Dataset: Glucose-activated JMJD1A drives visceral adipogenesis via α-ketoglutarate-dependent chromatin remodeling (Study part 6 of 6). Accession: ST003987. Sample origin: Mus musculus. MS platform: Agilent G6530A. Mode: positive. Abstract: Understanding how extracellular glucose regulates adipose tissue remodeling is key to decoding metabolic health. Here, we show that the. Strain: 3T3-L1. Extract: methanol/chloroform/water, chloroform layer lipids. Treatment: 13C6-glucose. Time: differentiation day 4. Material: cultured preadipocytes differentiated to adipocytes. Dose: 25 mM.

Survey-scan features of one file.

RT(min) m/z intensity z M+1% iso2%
9.48 470.418 2.1e3 1 32 -
9.49 738.509 2.1e4 1 36 8
9.49 716.559 2.9e3 1 50 -
9.51 768.555 5.5e3 1 37 14
9.51 155.071 5.2e3 - - -
9.53 782.565 7.7e3 1 39 -
9.54 729.593 8.0e3 - - -
9.54 766.590 2.0e3 1 52 -
9.56 806.568 5.0e3 - - -
9.58 702.506 4.7e3 - - -
9.61 745.589 5.2e3 1 42 -
9.61 734.418 1.9e3 - - -
9.61 747.598 1.9e3 1 62 52
9.61 733.232 1.5e3 - - -
9.62 732.559 5.1e6 1 48 15
9.62 1464.108 4.3e5 1 90 39
9.62 738.575 8.5e4 1 48 -
9.62 740.583 4.1e4 1 55 41
9.62 733.949 6.3e3 - - -
9.62 732.923 6.3e3 - - -
9.63 734.167 2.2e3 - - -
9.63 734.273 1.9e3 - - -
9.63 735.030 1.4e3 - - -
9.66 705.588 6.1e3 1 47 -
9.68 730.538 1.5e3 - - -
9.70 700.571 2.6e3 1 47 -
9.73 704.558 2.1e3 - - -
9.73 718.582 1.6e3 - - -
9.74 1490.114 4.0e4 1 86 32
9.74 717.589 3.8e3 - - -
9.75 718.571 1.6e3 - - -
9.76 792.606 1.9e3 1 52 -
9.76 770.582 1.9e3 - - -
9.77 1516.133 3.9e4 1 88 32
9.77 769.604 1.7e3 - - -
9.78 758.575 2.2e6 1 48 12
9.78 690.510 8.0e4 1 28 6
9.78 764.576 1.2e4 1 49 -
9.78 766.588 4.7e3 1 68 -
9.82 1478.110 2.7e3 1 100 48
